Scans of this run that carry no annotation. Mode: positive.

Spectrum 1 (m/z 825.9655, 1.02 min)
432.802:11 476.982:11 480.972:12 496.058:12 668.791:10 681.797:11 687.816:10 818.719:10 822.020:10 825.966:100

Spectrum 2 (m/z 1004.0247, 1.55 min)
258.153:9 639.856:14 683.797:8 738.762:9 755.742:9 796.828:10 908.873:9 942.083:11 943.995:100 945.894:8

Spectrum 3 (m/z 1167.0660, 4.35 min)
138.913:18 157.078:18 246.063:100 247.068:38 247.120:14 943.985:25 944.008:26 945.017:16 949.234:16 975.577:14

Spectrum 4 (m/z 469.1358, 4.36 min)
129.051:13 145.059:14 183.016:15 206.068:14 246.065:100 248.921:14 249.150:27 316.082:14 323.226:13 330.206:13

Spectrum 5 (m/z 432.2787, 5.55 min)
161.132:42 191.073:41 202.949:47 215.087:47 223.128:40 234.883:45 260.165:42 261.106:50 292.049:43 432.281:100

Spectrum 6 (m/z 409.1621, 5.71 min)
97.098:18 135.108:22 189.059:17 200.831:19 215.067:19 255.144:18 296.061:21 348.184:24 407.246:18 409.163:100

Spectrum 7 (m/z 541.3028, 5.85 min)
135.081:10 260.162:28 278.155:11 279.194:19 282.146:100 283.153:16 284.168:24 286.180:32 297.222:10 322.094:11

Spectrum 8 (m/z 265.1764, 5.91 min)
145.054:20 149.062:11 154.065:14 159.068:24 183.067:45 184.076:20 196.076:34 197.083:12 210.092:100 263.172:12

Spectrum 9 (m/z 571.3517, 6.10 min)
126.099:13 205.048:15 261.167:13 263.121:12 271.080:14 286.179:100 351.143:14 372.899:13 412.728:14 548.194:13

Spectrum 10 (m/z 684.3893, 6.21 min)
270.185:100 271.189:17 272.200:44 273.202:10 437.200:4

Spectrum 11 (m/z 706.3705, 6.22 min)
119.087:7 133.093:4 136.077:4 272.210:6 369.361:4 437.194:100 438.198:32 438.245:5 439.204:12 588.222:4

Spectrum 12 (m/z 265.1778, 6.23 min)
121.074:10 159.068:25 168.083:12 172.078:13 179.111:10 184.074:100 185.083:33 186.092:13 196.070:12 199.101:10

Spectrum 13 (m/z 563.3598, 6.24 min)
109.098:12 205.067:12 279.988:15 292.167:44 293.169:29 293.207:20 294.182:100 295.188:13 321.206:12 331.093:12

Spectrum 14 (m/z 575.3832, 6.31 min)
160.069:5 164.929:5 248.131:5 288.196:100 288.237:11 289.197:23 290.203:7 293.127:5 309.820:6 470.346:4

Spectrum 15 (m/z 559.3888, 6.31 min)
233.955:11 265.178:10 270.188:48 271.189:11 272.201:77 273.202:36 277.178:21 288.156:10 288.196:100 289.198:55

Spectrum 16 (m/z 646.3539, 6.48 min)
98.985:14 162.077:54 162.106:13 247.058:14 251.133:11 313.272:100 314.276:33 315.280:13 503.265:11 646.361:14

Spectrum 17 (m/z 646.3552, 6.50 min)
162.077:25 253.172:9 264.874:9 282.279:9 313.275:100 314.276:19 389.159:10 503.181:9 530.102:9 555.146:10

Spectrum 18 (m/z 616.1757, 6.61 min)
289.152:9 292.039:9 318.189:10 321.210:14 351.150:9 557.163:27 557.234:9 557.265:13 614.179:10 616.177:100

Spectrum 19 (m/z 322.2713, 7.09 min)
159.066:42 184.076:29 185.086:29 196.078:34 198.091:34 199.094:20 210.090:100 211.099:24 212.097:18 226.122:17

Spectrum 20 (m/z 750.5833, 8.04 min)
184.075:17 335.267:16 381.262:100 382.267:42 391.291:18 392.313:84 393.277:15 393.313:28 394.272:16 711.956:24

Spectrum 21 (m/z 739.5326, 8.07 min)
184.076:11 211.086:13 246.128:11 377.266:12 378.270:13 381.261:100 382.264:32 382.331:10 407.277:11 425.210:12

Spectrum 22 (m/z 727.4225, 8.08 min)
184.075:7 315.106:19 316.104:8 349.230:8 435.308:21 436.311:17 531.273:11 581.371:11 627.665:6 727.424:100

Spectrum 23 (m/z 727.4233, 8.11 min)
184.076:11 315.106:23 333.119:10 340.181:9 349.270:10 401.265:11 435.311:31 441.296:8 581.372:17 727.422:100

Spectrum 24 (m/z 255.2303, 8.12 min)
85.030:16 91.052:12 104.054:14 109.073:13 146.061:16 172.073:12 175.065:22 178.077:11 186.055:100 200.070:27

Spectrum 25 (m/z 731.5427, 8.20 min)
129.101:11 137.134:14 184.074:78 219.232:11 293.290:11 373.248:11 377.266:100 378.267:29 388.245:11 729.432:11

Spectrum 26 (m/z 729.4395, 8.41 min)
184.073:16 200.173:5 239.164:7 315.106:17 407.276:5 437.326:28 438.325:10 583.381:8 584.388:5 729.439:100

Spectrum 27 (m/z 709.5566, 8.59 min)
184.076:27 305.244:19 306.254:20 319.260:15 351.251:63 352.249:27 353.266:100 354.271:24 379.282:89 380.282:17

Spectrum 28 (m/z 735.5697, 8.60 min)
74.994:5 184.073:100 185.076:7 281.880:5 375.283:7 378.891:5 379.280:45 380.283:16 381.294:15 391.284:7

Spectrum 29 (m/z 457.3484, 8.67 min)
147.056:9 150.131:10 176.104:10 196.021:10 255.287:17 293.257:9 402.040:10 413.261:10 455.040:15 457.350:100

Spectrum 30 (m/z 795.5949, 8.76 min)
139.112:7 202.180:8 245.944:7 406.340:10 409.291:100 409.399:7 410.298:51 411.166:9 441.293:11 655.573:8

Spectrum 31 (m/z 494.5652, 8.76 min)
123.114:9 166.113:9 184.077:9 212.092:8 249.159:8 339.218:17 362.209:8 433.120:9 492.549:10 494.565:100

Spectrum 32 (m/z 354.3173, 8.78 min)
95.085:48 109.097:100 125.096:53 149.155:52 159.066:70 172.076:71 221.069:52 226.119:56 230.136:51 256.173:53

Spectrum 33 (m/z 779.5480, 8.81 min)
113.133:12 128.154:12 184.073:32 204.112:12 261.215:12 357.210:12 391.264:12 419.267:12 463.298:12 779.552:100

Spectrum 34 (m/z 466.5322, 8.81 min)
80.050:15 87.047:15 111.079:15 133.104:15 243.056:14 305.239:15 358.207:16 391.095:15 418.348:14 466.533:100

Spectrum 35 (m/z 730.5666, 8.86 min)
89.060:7 133.086:11 177.109:7 184.074:100 299.292:7 362.278:10 371.227:8 375.257:9 419.294:7 730.558:8

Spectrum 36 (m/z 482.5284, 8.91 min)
203.100:21 226.253:25 235.121:21 254.286:21 319.158:21 345.423:22 464.519:19 465.517:38 480.558:24 482.529:100

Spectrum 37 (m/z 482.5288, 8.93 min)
87.888:15 119.087:15 162.089:13 178.949:14 254.284:16 258.279:14 268.315:13 464.509:13 465.517:16 482.525:100

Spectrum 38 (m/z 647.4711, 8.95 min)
135.125:13 177.112:13 264.272:25 305.260:12 333.276:17 339.247:21 375.280:17 462.007:12 541.748:12 647.471:100

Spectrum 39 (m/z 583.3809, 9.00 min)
169.048:10 200.175:8 211.129:11 239.162:31 288.202:8 385.216:30 386.226:12 437.320:33 438.329:17 583.381:100

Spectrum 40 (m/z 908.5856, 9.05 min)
162.076:38 163.077:11 164.073:10 311.261:21 339.287:11 575.504:100 576.507:62 577.513:8 578.514:7 908.587:13

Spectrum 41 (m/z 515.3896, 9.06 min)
160.081:9 166.092:11 193.124:16 207.099:13 211.063:9 215.093:11 222.144:10 233.183:10 257.262:11 515.388:100

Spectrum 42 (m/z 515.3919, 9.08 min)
109.102:15 195.178:14 220.130:22 221.144:13 248.128:13 257.247:34 258.245:16 266.141:23 456.305:32 515.392:100

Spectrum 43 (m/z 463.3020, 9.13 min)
157.097:59 166.136:55 231.096:55 242.180:61 270.307:55 333.200:55 351.178:86 417.389:72 461.357:61 463.305:100

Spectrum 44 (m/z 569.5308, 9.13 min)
99.063:24 131.087:18 251.127:13 283.289:12 317.250:19 331.300:19 411.194:16 551.521:16 552.520:21 569.535:100

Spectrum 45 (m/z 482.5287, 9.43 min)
85.105:8 179.111:9 200.161:8 221.146:8 226.258:17 246.949:8 254.286:20 464.521:23 480.546:16 482.529:100

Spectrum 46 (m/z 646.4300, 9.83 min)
241.107:27 264.270:19 286.184:22 288.192:25 319.264:19 321.237:22 349.282:23 532.291:20 644.412:63 646.426:100

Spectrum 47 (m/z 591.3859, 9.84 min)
193.051:7 242.056:7 261.163:7 321.239:10 345.271:9 349.127:8 367.142:10 479.264:19 588.464:9 591.388:100

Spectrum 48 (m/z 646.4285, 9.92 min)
101.060:17 101.075:17 264.271:18 280.152:36 283.284:17 321.227:17 475.293:17 587.411:26 644.412:17 646.425:100

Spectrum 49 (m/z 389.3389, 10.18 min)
97.066:14 119.087:14 137.088:15 149.023:100 160.094:14 235.163:16 261.170:16 332.838:16 387.328:19 389.338:23

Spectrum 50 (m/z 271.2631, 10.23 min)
146.061:18 147.066:28 148.085:34 159.069:19 175.061:81 184.075:38 185.077:30 186.055:100 188.071:29 230.145:44

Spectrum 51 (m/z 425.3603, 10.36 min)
95.085:26 100.086:20 121.126:20 137.129:27 139.075:19 147.116:19 191.068:19 324.329:79 409.298:21 425.359:100

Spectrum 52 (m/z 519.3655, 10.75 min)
101.070:22 260.165:34 270.317:42 407.239:22 480.516:35 481.285:22 481.515:45 503.488:24 517.380:23 519.364:100

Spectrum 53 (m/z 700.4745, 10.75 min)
95.086:19 149.051:15 184.074:15 225.223:13 261.157:18 264.273:13 265.146:12 320.151:32 563.503:31 700.472:100

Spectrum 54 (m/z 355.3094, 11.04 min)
152.036:9 158.087:9 159.086:7 185.139:9 186.222:7 230.142:7 307.118:9 310.310:7 324.329:8 355.311:100

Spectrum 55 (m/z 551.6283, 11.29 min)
132.079:25 136.091:25 254.274:22 264.266:23 286.184:42 305.052:23 464.493:23 473.239:23 549.340:24 551.630:100

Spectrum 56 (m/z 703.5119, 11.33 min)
85.100:15 195.098:16 350.153:26 479.256:20 563.502:49 564.504:35 591.379:30 701.506:16 701.573:17 703.514:100

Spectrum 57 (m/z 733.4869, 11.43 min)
113.046:17 184.074:93 251.244:17 297.102:24 520.535:20 532.503:22 589.518:29 590.518:34 591.539:19 733.481:100

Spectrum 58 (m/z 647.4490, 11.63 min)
211.057:17 247.096:15 264.274:24 282.301:19 327.277:15 338.706:15 457.324:15 535.322:21 645.510:15 647.445:100

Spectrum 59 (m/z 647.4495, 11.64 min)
109.102:13 264.265:29 276.159:19 310.142:14 347.168:14 347.250:13 363.178:13 535.322:20 645.550:26 647.450:100

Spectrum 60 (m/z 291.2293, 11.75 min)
124.087:54 133.049:22 146.061:27 147.069:22 148.071:27 175.061:79 176.067:80 188.073:48 189.078:33 289.200:100

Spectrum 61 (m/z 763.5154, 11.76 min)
82.060:11 97.077:10 101.071:30 102.071:10 184.075:100 215.137:10 279.147:10 389.167:10 617.507:14 760.588:14

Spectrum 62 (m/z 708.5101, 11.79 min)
495.264:52 551.327:49 552.328:25 563.499:16 564.505:12 607.390:100 608.396:30 663.453:69 664.453:36 665.461:25

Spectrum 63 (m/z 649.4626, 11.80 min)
121.065:17 264.271:21 265.271:20 286.175:22 321.156:17 419.255:17 421.293:17 589.441:18 647.445:100 649.465:66

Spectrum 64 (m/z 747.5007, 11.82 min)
167.994:16 251.089:40 252.095:19 288.193:18 605.557:42 636.381:17 688.518:22 709.376:23 744.536:17 747.495:100

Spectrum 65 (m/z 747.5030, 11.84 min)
97.103:16 184.076:24 251.090:34 269.097:38 496.263:19 605.547:17 635.372:21 709.380:30 744.536:27 747.505:100

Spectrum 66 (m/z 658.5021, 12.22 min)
161.063:15 179.073:12 225.076:100 226.078:25 243.092:13 355.211:14 549.334:13 601.446:18 655.503:9 658.498:53

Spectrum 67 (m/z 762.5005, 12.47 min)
179.979:10 184.075:68 185.076:19 263.095:10 327.233:24 363.163:10 387.260:10 456.312:11 625.515:13 762.502:100

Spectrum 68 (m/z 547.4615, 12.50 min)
101.068:100 148.002:61 170.961:50 234.100:47 264.270:72 316.170:54 366.999:46 508.545:58 509.545:56 545.456:64

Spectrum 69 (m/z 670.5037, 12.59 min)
166.121:14 223.244:16 264.267:24 288.198:16 349.235:17 428.238:21 446.246:24 558.380:17 668.409:16 670.500:100

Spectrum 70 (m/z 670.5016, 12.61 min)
166.097:17 261.164:13 312.298:13 487.322:15 553.672:13 558.374:43 655.823:12 667.397:20 668.393:16 670.504:100

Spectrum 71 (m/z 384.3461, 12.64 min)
68.894:58 153.166:57 158.098:58 249.181:47 339.265:50 339.350:60 343.342:45 365.337:43 382.442:57 384.345:100

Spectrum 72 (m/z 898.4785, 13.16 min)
139.031:11 162.079:14 208.003:12 406.120:12 563.497:17 577.524:21 719.536:12 762.500:100 763.503:30 896.582:14

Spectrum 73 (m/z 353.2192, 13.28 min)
72.887:16 116.975:17 119.076:15 124.090:29 125.083:14 148.088:100 190.881:15 230.140:83 231.140:30 351.325:15

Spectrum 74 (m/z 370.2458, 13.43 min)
83.057:10 84.961:10 124.087:100 125.091:22 150.114:9 189.112:9 213.112:11 268.259:12 300.062:9 368.303:9

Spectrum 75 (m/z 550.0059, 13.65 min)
113.960:18 115.960:100 119.956:24 133.971:42 266.909:19 440.469:37 469.992:18 470.984:24 508.993:19 526.991:30

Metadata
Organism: Pseudomonas aeruginosa
Instrument: maXis
Study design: Pseudomonas aeruginosa strains were grown as cultures with or without bicarbonate, and the agar medium was sampled at positions through its depth and width (3D sectioning) for metabolomics. The design compares several strains (PAO1, PA14, and two cystic fibrosis isolates) with and without bicarbonate, along with medium controls.
Strain: PA14
Treatment: bicarbonate
Data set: Bicarbonate and Pseudomonas 3D
